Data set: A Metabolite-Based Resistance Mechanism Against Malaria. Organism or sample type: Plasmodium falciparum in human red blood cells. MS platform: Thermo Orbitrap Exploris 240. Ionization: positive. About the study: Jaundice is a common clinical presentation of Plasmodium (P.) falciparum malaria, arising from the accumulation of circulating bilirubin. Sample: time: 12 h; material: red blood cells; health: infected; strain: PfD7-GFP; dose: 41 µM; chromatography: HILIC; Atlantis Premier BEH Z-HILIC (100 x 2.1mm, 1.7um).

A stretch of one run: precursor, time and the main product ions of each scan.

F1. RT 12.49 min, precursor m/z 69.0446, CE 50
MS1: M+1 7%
43.7567[12],54.2418[10],69.0446[100]

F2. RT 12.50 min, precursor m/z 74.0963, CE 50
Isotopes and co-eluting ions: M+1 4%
46.0651[11],74.0964[100]

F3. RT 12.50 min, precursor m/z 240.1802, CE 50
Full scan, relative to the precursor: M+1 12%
65.2479[100],102.3166[86],115.4274[81],119.2153[82],122.6981[92],
127.6790[88]

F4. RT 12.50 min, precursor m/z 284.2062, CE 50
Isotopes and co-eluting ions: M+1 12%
144.9609[100],198.3699[90],222.8987[91]

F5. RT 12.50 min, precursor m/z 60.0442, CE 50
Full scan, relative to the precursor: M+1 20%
42.0337[2],43.0178[37],60.0443[100]

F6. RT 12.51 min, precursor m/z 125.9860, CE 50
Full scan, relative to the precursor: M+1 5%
84.9597[100],84.9713[72],108.0443[84]

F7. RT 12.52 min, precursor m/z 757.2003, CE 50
84.0806[67],86.0961[58],110.0713[100],697.7015[29]

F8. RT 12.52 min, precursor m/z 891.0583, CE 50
524.2454[88],654.3708[100],737.8553[88]

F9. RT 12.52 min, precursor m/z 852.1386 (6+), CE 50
611.9248[91],2256.8215[100],2631.5745[83]

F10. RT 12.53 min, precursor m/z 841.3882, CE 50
1136.2863[100],3007.9819[76],3196.8140[78]

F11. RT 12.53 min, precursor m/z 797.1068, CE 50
571.8571[100]

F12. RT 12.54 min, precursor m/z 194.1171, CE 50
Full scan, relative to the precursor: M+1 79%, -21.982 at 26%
58.0652[32],70.0576[11],107.0489[22],135.0438[100],194.1176[74]

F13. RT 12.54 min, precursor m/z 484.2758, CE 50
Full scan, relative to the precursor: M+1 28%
58.0652[48],81.9721[15],84.0807[48],93.9133[15],95.0276[14],
95.0372[19],484.2755[100]

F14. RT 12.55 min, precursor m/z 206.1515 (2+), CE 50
58.0651[45],62.0445[17],67.2932[14],70.0652[17],84.0809[22],
105.2465[15],115.5512[17],136.7604[17],206.1526[100],221.1123[15],
385.3462[16]

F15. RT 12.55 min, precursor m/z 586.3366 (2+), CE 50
124.6352[96],220.2418[91],223.6518[81],292.0916[89],485.4507[100],
538.7504[97]

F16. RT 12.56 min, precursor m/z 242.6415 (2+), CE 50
58.0651[59],66.4296[15],67.0543[23],84.0804[100],88.0394[63],
95.0483[17],102.8074[19],134.0445[22],233.6379[16],240.1705[56],
306.2159[31],351.2379[15],366.9406[15],369.2459[27]

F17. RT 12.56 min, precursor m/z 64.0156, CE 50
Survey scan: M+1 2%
63.4307[100]

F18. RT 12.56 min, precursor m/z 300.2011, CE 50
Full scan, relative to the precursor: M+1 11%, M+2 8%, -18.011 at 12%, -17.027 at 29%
56.7787[81],67.8204[100],100.3539[91],144.0702[96],156.8996[98]

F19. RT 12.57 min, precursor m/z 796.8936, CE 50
796.4810[91],1815.9172[62],5851.5405[100]

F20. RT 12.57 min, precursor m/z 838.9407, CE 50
128.0576[89],141.9983[81],192.2835[81],205.4449[85],265.4465[81],
274.4308[88],296.2883[100]

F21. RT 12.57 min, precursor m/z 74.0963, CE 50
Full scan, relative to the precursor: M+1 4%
46.0651[10],74.0964[100]

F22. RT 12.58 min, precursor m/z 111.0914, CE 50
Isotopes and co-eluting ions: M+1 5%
70.0650[17],111.0916[100]

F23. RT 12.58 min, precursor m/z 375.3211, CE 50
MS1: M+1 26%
73.4527[91],94.2551[95],129.1061[90],131.0342[90],136.5850[100]

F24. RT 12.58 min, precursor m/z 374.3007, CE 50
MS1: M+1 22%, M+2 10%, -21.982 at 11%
50.9906[78],51.0057[88],81.3501[83],95.4942[72],107.7739[87],
146.3937[95],211.6398[100]

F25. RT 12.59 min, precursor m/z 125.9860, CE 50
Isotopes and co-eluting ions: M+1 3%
41.8296[33],64.3433[36],84.9597[96],108.0443[100],112.3425[39],
120.4039[40]

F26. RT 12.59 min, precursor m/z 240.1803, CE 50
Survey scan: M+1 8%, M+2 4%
66.6617[82],69.3787[86],93.9032[90],121.1705[83],175.5822[100],
180.9547[87]

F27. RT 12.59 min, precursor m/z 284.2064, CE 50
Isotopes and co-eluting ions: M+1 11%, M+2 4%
61.2698[89],62.3967[88],72.5944[100],110.5878[92],110.7897[91],
122.7219[88]

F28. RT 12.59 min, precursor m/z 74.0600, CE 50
46.0651[100]

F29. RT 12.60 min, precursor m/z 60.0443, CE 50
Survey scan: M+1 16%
42.0337[2],43.0178[33],60.0443[100]

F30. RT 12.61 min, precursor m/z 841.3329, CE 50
1054.5940[100],2452.6414[71]

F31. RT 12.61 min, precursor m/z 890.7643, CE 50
440.6868[82],525.2599[100]

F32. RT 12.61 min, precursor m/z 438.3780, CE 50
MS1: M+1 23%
54.6210[89],89.9566[94],95.2289[100],128.1261[90],289.8642[89]

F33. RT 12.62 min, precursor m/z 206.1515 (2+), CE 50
58.0651[59],59.0044[24],67.4305[23],68.2682[24],70.0651[27],
84.0807[44],94.3109[24],103.4709[27],206.1525[100],271.7456[23]

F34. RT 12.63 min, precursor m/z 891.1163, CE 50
637.3448[63],767.4262[100]

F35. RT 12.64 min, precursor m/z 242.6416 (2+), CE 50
71.9277[79],84.0807[87],88.0395[84],105.8919[74],110.9694[100],
111.3129[72],193.2406[71],331.1110[86],443.6328[74]

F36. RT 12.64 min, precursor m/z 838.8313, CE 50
195.8618[75],250.0627[80],516.5052[96],764.7629[100]

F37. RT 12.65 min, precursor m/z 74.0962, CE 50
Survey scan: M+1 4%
46.0651[11],74.0964[100]

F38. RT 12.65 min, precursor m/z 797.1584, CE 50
480.1099[100]

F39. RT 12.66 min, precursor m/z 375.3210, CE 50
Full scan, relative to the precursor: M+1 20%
50.8819[100],60.5697[75],95.8411[78],105.2180[89],272.3211[85],
335.0829[79],370.5955[83]

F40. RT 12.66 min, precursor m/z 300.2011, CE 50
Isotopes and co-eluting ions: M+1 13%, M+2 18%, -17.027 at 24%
89.0598[96],100.6917[100],119.7278[100]

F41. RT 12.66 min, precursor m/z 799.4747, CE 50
1622.8956[95],1674.0775[98],2016.7383[100]

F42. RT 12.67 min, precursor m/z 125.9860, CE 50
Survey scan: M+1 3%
57.0000[44],84.9599[47],108.0445[100],114.9893[41]

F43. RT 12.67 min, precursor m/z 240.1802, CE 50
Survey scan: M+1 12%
53.9757[90],99.9739[84],159.8996[97],201.1189[100]

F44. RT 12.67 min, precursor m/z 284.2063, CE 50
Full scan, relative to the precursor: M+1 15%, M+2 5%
80.5799[76],113.9883[88],228.4295[100]

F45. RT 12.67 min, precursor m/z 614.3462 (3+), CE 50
188.1677[69],341.7726[81],383.2147[73],430.2385[85],466.8347[69],
496.2416[71],540.3196[89],700.1428[92],1779.1199[100]

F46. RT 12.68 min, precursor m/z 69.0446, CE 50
46.3265[12],69.0447[100]

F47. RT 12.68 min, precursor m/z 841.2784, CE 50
497.5467[70],576.3322[91],654.3507[96],749.4467[90],767.4406[100],
837.4619[97]

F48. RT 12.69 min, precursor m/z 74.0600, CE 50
46.0651[100],74.0601[6]

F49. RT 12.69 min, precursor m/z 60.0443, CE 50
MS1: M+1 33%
42.0338[1],43.0178[39],60.0443[100]

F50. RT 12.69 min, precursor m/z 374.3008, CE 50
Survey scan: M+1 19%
54.9123[99],145.0220[99],149.0865[85],191.2388[100],274.3276[90],
308.9802[94]

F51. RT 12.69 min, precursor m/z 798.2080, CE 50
84.0810[100],279.9832[68],311.2758[55],542.7270[55]

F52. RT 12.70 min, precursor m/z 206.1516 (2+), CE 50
51.5103[31],58.0653[62],84.0808[48],177.6500[27],196.0304[29],
206.1528[100],237.5397[29],362.7173[28]

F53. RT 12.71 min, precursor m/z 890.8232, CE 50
473.2837[48],499.2812[49],766.3700[51],767.4423[100],867.1603[67]

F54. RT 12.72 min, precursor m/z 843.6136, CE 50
586.7467[70],683.4666[61],727.1341[72],841.1188[100]

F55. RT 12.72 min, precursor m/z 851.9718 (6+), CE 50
382.1949[85],536.0389[75],1209.7886[100],1573.2445[84],4486.5928[98]

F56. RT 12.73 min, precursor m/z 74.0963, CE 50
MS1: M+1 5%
46.0651[10],74.0964[100]

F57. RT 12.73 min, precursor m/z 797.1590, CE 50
441.6549[97],577.0611[100]

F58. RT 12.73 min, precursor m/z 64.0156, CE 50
42.7956[100],55.9125[92],61.1284[92]

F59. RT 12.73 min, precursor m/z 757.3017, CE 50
632.3441[100]

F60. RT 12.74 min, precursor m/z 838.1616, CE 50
96.8780[72],283.2255[100],429.7443[72],449.7064[72]
